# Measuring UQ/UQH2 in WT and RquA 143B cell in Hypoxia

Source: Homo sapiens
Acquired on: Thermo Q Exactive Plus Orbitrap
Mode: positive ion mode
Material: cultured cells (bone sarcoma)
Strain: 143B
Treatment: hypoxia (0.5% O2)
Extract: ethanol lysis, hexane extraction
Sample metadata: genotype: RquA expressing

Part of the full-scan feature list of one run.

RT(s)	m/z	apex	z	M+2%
157	841.702	8.7e4	-	-
158	761.366	6.2e4	-	-
158	746.387	3.6e4	-	-
158	849.660	5.6e4	-	-
158	846.583	7.7e4	-	-
158	854.566	4.0e4	-	-
158	829.690	5.8e4	-	-
158	760.219	5.1e4	-	-
158	888.571	3.9e4	-	-
158	613.624	5.7e4	-	-
158	654.545	3.9e4	-	-
159	613.615	6.1e4	-	-
159	672.541	6.9e4	1	-
159	606.552	6.6e4	-	-
159	746.326	4.5e4	-	-
159	868.589	3.8e4	-	-
159	706.440	1.1e5	-	-
159	889.568	3.8e4	-	-
159	647.458	6.0e4	-	-
160	818.588	8.5e4	-	-
160	888.561	4.0e4	-	-
160	805.561	3.9e4	-	-
160	664.457	4.1e4	-	-
160	606.544	7.8e4	-	-
160	847.079	6.6e4	-	-
161	818.721	3.6e4	-	-
161	860.626	3.5e4	-	-
161	849.669	5.9e4	-	-
161	854.565	4.2e4	-	-
161	843.712	4.1e4	-	-
161	854.550	5.2e4	-	-
161	888.558	4.2e4	-	-
161	743.571	3.9e4	-	-
162	724.526	5.9e4	-	-
162	843.726	4.3e4	-	-
162	781.583	7.8e4	-	-
162	654.552	3.8e4	-	-
163	760.876	7.4e4	-	-
163	860.509	3.9e4	1	-
163	678.521	4.9e4	-	-
164	859.600	3.7e4	-	-
164	613.619	8.1e4	-	-
164	760.876	6.9e4	-	-
164	888.567	3.9e4	-	-
164	818.721	3.7e4	-	-
165	830.693	3.7e4	-	-
165	843.730	5.6e4	-	-
165	633.642	6.9e4	-	-
165	828.539	3.6e4	-	-
166	825.064	7.1e4	-	-
166	765.596	4.4e4	-	-
166	730.549	1.4e5	-	-
166	803.057	5.3e4	-	-
166	888.562	4.5e4	-	-
166	849.669	6.3e4	-	-
166	819.605	5.2e4	-	-
167	740.550	6.8e4	-	-
167	860.515	3.6e4	-	-
167	843.716	4.6e4	-	-
167	714.453	7.1e4	-	-
167	842.686	9.6e4	-	-
167	715.471	3.9e4	-	-
167	859.593	3.6e4	-	-
168	872.707	3.8e4	-	-
168	847.635	3.5e4	-	-
168	664.448	5.8e4	-	-
168	678.536	4.1e4	1	-
168	760.361	1.2e5	-	-
168	842.693	8.1e4	-	-
168	849.658	6.3e4	-	-
169	818.719	3.8e4	-	-
169	613.617	8.1e4	-	-
169	731.577	7.1e4	-	-
170	843.731	6.9e4	-	-
170	846.645	6.5e4	-	-
170	786.368	4.3e4	-	-
170	760.876	6.9e4	-	-
170	724.531	5.9e4	-	-
170	678.540	5.0e4	1	-
170	781.047	3.9e4	-	-
170	741.555	3.7e4	-	-
170	765.612	5.2e4	-	-
171	746.326	3.8e4	-	-
171	731.577	6.6e4	-	-
171	888.567	4.2e4	-	-
171	819.606	5.2e4	-	-
171	781.586	7.4e4	-	-
172	860.513	4.3e4	-	-
172	854.564	4.8e4	-	-
172	698.558	4.6e4	-	-
172	818.721	3.8e4	-	-
172	844.538	3.5e4	-	-
172	706.445	1.4e5	-	-
172	846.639	5.8e4	-	-
173	760.876	7.6e4	-	-
173	707.444	6.1e4	-	-
173	741.551	3.6e4	-	-
173	846.643	5.6e4	-	-
173	888.557	4.8e4	-	-
173	604.611	3.5e4	-	-
173	818.718	3.7e4	-	-
173	851.680	7.0e4	-	-
173	841.712	7.7e4	-	-
173	868.681	3.8e4	-	-
174	847.641	3.7e4	-	-
174	842.685	9.6e4	-	-
174	803.053	5.0e4	-	-
174	604.526	8.3e4	-	-
174	781.577	7.7e4	-	-
174	781.042	5.4e4	-	-
174	706.445	1.5e5	-	-
175	846.644	4.8e4	-	-
175	835.603	8.1e4	-	-
175	786.299	4.9e4	-	-
175	740.552	7.6e4	-	-
175	860.514	4.1e4	-	-
175	613.616	7.8e4	-	-
176	677.555	1.2e5	-	-
176	841.721	8.8e4	-	-
176	841.710	8.6e4	-	-
176	732.451	4.5e4	-	-
176	788.312	3.9e4	-	-
176	616.634	4.8e4	-	-
176	868.675	4.8e4	-	-
177	889.578	4.0e4	-	-
177	818.720	3.5e4	-	-
177	706.284	8.3e4	-	-
177	760.876	7.5e4	-	-
177	841.705	7.9e4	-	-
177	843.732	6.1e4	-	-
177	872.704	3.4e4	-	-
177	738.548	3.4e4	-	-
178	849.667	6.2e4	-	-
178	604.617	3.8e4	-	-
178	634.645	3.8e4	-	-
178	828.549	3.5e4	-	-
178	846.641	6.0e4	-	-
178	613.623	6.4e4	-	-
178	843.716	5.3e4	-	-
178	765.599	4.3e4	-	-
178	841.721	9.1e4	-	-
178	732.286	3.5e4	-	-
179	663.450	6.4e4	-	-
179	889.565	4.0e4	-	-
179	741.554	3.5e4	-	-
179	730.550	1.3e5	-	-
179	629.547	1.2e5	-	-
179	818.722	4.0e4	-	-
179	781.577	8.8e4	-	-
179	841.705	8.3e4	-	-
179	788.312	3.9e4	-	-
180	888.562	4.8e4	-	-
180	781.046	5.5e4	-	-
180	760.470	1.7e5	-	-
180	860.508	3.6e4	-	-
181	818.720	3.9e4	-	-
181	611.537	3.8e4	-	-
181	849.660	6.6e4	-	-
181	616.637	6.2e4	-	-
181	610.591	6.0e4	-	-
181	633.643	9.0e4	-	-
181	732.457	6.3e4	-	-
181	847.642	4.1e4	-	-
182	760.361	1.2e5	-	-
182	841.721	9.3e4	-	-
182	765.611	4.6e4	-	-
182	855.567	3.5e4	-	-
182	889.579	3.8e4	-	-
182	843.731	5.8e4	-	-
183	830.552	5.0e4	-	-
183	889.567	3.4e4	-	-
183	760.469	1.7e5	-	-
183	842.686	1.1e5	-	-
183	759.041	3.9e4	-	-
183	890.665	3.4e4	-	-
183	846.645	6.3e4	-	-
184	731.573	6.1e4	-	-
184	782.455	3.7e4	-	-
184	613.621	8.7e4	-	-
184	760.361	1.2e5	-	-
184	706.337	8.5e4	-	-
184	841.718	8.5e4	-	-
185	678.550	7.0e4	-	-
185	804.544	1.3e5	-	-
185	730.552	1.3e5	-	-
185	827.689	7.3e4	-	-
185	691.555	6.6e4	-	-
185	746.328	3.6e4	-	-
186	830.551	4.7e4	-	-
186	859.600	4.0e4	-	-
186	777.542	1.3e5	-	-
187	714.677	9.7e4	1	-
187	843.722	5.6e4	-	-
187	872.706	4.0e4	-	-
187	889.575	3.8e4	-	-
187	906.599	3.5e4	-	-
187	835.606	7.2e4	-	-
187	713.631	4.7e4	-	-
187	791.621	1.6e5	-	-
187	663.451	6.3e4	-	-
188	846.644	7.1e4	-	-
188	888.563	5.0e4	-	-
188	818.587	8.3e4	-	-
188	741.557	4.0e4	-	-
188	860.623	3.5e4	-	-
188	851.680	7.0e4	-	-
188	645.546	5.8e4	-	-
188	734.456	3.8e4	-	-
189	765.600	4.2e4	-	-
189	843.715	4.5e4	-	-
189	678.550	5.8e4	-	-
189	890.666	3.8e4	-	-
189	791.636	1.6e5	-	-
190	860.625	3.4e4	-	-
190	686.560	4.1e4	-	-
190	730.546	1.2e5	-	-
190	737.582	6.6e4	-	-
190	868.688	4.5e4	-	-
190	732.341	4.4e4	-	-
190	606.546	1.1e5	-	-
190	842.689	8.9e4	-	-
190	706.446	1.4e5	-	-
190	841.721	1.1e5	-	-
190	760.361	1.0e5	-	-
190	601.520	4.4e4	-	-
190	613.613	4.0e4	-	-
190	889.574	3.6e4	-	-
191	717.569	5.0e4	-	-
191	788.312	4.6e4	-	-
191	698.558	4.2e4	-	-
191	765.606	3.9e4	-	-
191	788.498	3.4e4	-	-
191	738.544	3.8e4	-	-
192	717.575	4.5e4	-	-
192	611.541	4.4e4	-	-
192	889.570	3.9e4	-	-
192	843.709	4.6e4	-	-
192	888.566	4.0e4	-	-
192	830.555	5.9e4	-	-
192	759.048	3.7e4	-	-
192	860.505	3.4e4	-	-
193	647.459	8.4e4	1	-
193	664.454	6.4e4	-	-
193	777.564	1.2e5	-	-
193	760.470	1.5e5	-	-
193	818.595	6.4e4	-	-
193	849.671	5.3e4	-	-
193	706.444	1.3e5	-	-
193	732.458	7.8e4	-	-
194	777.543	1.3e5	-	-
194	760.361	9.8e4	-	-
194	732.449	7.6e4	-	-
194	788.312	4.2e4	-	-
195	655.567	5.7e4	-	-
195	888.554	5.1e4	-	-
195	777.662	5.3e4	-	-
195	607.561	3.7e4	-	-
195	760.876	7.0e4	-	-
196	760.360	1.0e5	-	-
196	888.558	5.6e4	-	-
196	740.554	7.5e4	-	-
196	849.661	7.2e4	-	-
196	854.698	4.5e4	-	-
196	830.686	4.2e4	-	-
196	600.610	3.9e4	-	-
196	872.704	3.6e4	-	-
196	738.537	3.5e4	-	-
196	761.480	9.0e4	-	-
196	827.691	7.8e4	-	-
196	805.550	7.7e4	-	-
196	737.591	6.9e4	-	-
196	786.482	5.4e4	-	-
196	854.563	4.2e4	-	-
196	886.541	4.0e4	-	-
196	902.561	3.8e4	-	-
196	733.451	3.6e4	-	-
196	730.556	1.4e5	-	-
196	710.552	4.1e4	-	-
197	854.710	4.4e4	-	-
197	613.619	1.0e5	-	-
197	760.875	8.8e4	-	-
197	731.590	6.0e4	-	-
197	732.827	4.7e4	-	-
197	741.555	3.6e4	-	-
197	691.555	6.4e4	-	-
197	835.607	7.7e4	-	-
197	678.544	7.2e4	-	-
197	847.640	4.1e4	-	-
197	760.470	1.7e5	-	-
197	777.564	1.2e5	-	-
197	723.601	4.4e4	-	-
197	781.050	3.6e4	-	-
198	892.680	5.4e4	-	-
198	860.623	3.7e4	-	-
198	706.796	6.2e4	-	-
198	876.554	4.6e4	-	-
198	860.502	3.6e4	-	-
198	777.541	1.5e5	-	-
198	819.607	5.2e4	-	-
198	781.581	1.0e5	-	-
198	858.605	7.5e4	-	-
198	604.538	6.1e4	-	-
198	761.367	4.9e4	-	-
198	741.546	4.2e4	-	-
198	730.562	1.2e5	-	-
198	868.675	5.5e4	-	-
199	831.562	4.1e4	-	-
199	780.054	3.7e4	-	-
199	842.688	1.0e5	-	-
199	849.669	6.2e4	-	-
199	760.359	9.6e4	-	-
199	613.620	1.2e5	-	-
199	616.636	6.8e4	-	-
199	846.643	6.2e4	-	-
199	684.205	4.4e4	-	-
200	691.555	7.0e4	-	-
200	731.579	6.2e4	-	-
200	818.590	8.3e4	-	-
200	604.535	6.1e4	-	-
200	638.306	7.5e4	-	-
200	890.665	3.7e4	-	-
200	841.722	1.0e5	-	-
200	849.657	6.0e4	-	-
200	860.511	4.1e4	-	-
200	886.536	3.8e4	-	-
200	664.456	1.1e5	-	-
200	630.622	8.5e4	-	-
200	835.636	7.0e4	-	-
200	791.613	1.8e5	-	-
201	786.298	4.5e4	-	-
201	765.599	4.4e4	-	-
201	818.718	4.3e4	-	-
201	893.682	3.4e4	-	-
201	843.729	5.8e4	-	-
201	777.661	5.0e4	-	-
201	788.313	4.8e4	-	-
201	717.565	4.0e4	-	-
202	835.609	7.7e4	-	-
202	872.548	3.5e4	-	-
202	846.654	6.3e4	-	-
202	706.444	1.2e5	-	-
202	751.545	3.7e4	-	-
202	730.557	1.2e5	-	-
202	760.875	8.1e4	-	-
202	847.632	4.0e4	-	-
202	890.663	4.1e4	-	-
202	849.669	6.0e4	-	-
202	732.825	5.2e4	-	-
202	859.591	4.3e4	-	-
202	886.530	3.7e4	-	-
202	732.773	3.4e4	-	-
203	731.583	5.8e4	-	-
203	840.641	1.2e5	-	-
203	725.533	3.6e4	-	-
203	849.658	6.0e4	-	-
203	888.553	6.3e4	-	-
203	765.615	5.1e4	-	-
203	843.729	5.5e4	-	-
203	842.689	1.0e5	-	-
204	841.700	8.7e4	-	-
204	835.637	6.9e4	-	-
204	860.501	4.5e4	-	-
204	892.681	6.0e4	-	-
204	859.594	3.8e4	-	-
204	830.561	8.2e4	-	-
204	860.515	4.1e4	-	-
204	730.567	1.1e5	-	-
204	786.484	5.0e4	-	-
205	842.683	1.2e5	-	-
205	889.565	5.4e4	-	-
205	788.499	3.5e4	-	-
205	630.632	6.0e4	-	-
205	818.720	4.0e4	-	-
205	777.563	1.1e5	-	-
205	872.704	3.5e4	-	-
205	906.598	5.0e4	-	-
205	890.682	4.8e4	-	-
206	731.580	5.7e4	-	-
206	613.613	4.5e4	-	-
206	844.539	4.2e4	-	-
206	830.687	3.5e4	-	-
206	732.341	5.8e4	-	-
206	786.300	4.6e4	-	-
206	819.612	4.4e4	-	-
206	788.499	5.0e4	-	-
206	761.482	8.8e4	-	-
206	707.443	4.7e4	-	-
206	733.452	3.8e4	-	-
206	633.640	5.6e4	-	-
206	631.629	5.3e4	-	-
206	664.453	6.9e4	-	-
207	613.621	1.0e5	-	-
207	835.616	6.9e4	-	-
207	630.622	1.1e5	-	-
207	830.555	8.5e4	-	-
207	905.602	6.9e4	-	-
207	765.594	4.0e4	-	-
207	876.555	3.9e4	-	-
207	760.470	1.6e5	1	-
207	732.452	1.0e5	-	-
